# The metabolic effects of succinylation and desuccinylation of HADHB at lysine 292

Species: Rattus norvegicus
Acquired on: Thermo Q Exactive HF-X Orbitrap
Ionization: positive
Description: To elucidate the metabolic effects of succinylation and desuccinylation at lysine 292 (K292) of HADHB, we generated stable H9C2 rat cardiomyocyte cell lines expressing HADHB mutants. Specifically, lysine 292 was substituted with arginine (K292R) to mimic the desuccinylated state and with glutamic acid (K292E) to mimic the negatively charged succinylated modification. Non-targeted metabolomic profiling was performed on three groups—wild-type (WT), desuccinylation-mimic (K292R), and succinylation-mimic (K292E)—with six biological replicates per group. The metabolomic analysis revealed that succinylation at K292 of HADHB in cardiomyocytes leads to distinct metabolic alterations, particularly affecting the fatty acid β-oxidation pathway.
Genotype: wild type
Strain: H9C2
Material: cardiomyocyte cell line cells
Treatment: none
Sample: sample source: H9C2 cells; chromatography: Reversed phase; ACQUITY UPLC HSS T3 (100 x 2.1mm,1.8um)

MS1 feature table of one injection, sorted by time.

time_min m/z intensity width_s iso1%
4.08 732.789 2.6e6 6 -
4.08 732.991 2.0e6 8 -
4.08 732.387 1.9e6 4 -
4.08 733.185 1.5e6 5 -
4.09 552.397 1.5e6 9 -
4.09 490.708 1.4e6 16 -
4.09 324.968 1.4e6 7 -
4.09 96.922 9.6e5 85 -
4.09 352.305 9.3e5 5 -
4.09 209.992 9.1e5 4 -
4.11 234.999 4.3e6 7 -
4.11 287.113 2.7e6 5 -
4.11 208.992 1.4e6 7 -
4.11 177.012 1.2e6 7 -
4.11 209.153 8.0e5 12 -
4.12 265.070 2.1e6 5 -
4.12 201.006 1.4e6 5 -
4.12 202.561 1.0e6 3 -
4.12 127.123 8.0e5 39 -
4.13 149.045 7.3e6 5 -
4.13 167.055 4.1e6 6 -
4.13 192.051 3.4e6 6 -
4.13 247.111 2.8e6 10 -
4.13 191.055 2.6e6 5 -
4.13 881.773 2.0e6 7 -
4.13 271.151 1.7e6 9 -
4.13 174.186 1.5e6 7 -
4.13 242.058 1.4e6 6 -
4.13 192.068 1.2e6 3 -
4.13 267.157 1.2e6 5 -
4.13 340.158 1.0e6 4 -
4.14 197.118 7.1e6 6 -
4.14 191.071 2.1e6 5 -
4.14 731.388 1.4e6 8 -
4.14 227.165 7.5e5 4 -
4.16 548.544 8.3e6 7 38
4.16 548.296 7.6e6 5 73
4.16 881.447 3.2e6 5 -
4.16 731.059 2.6e6 5 -
4.16 179.107 1.7e6 11 -
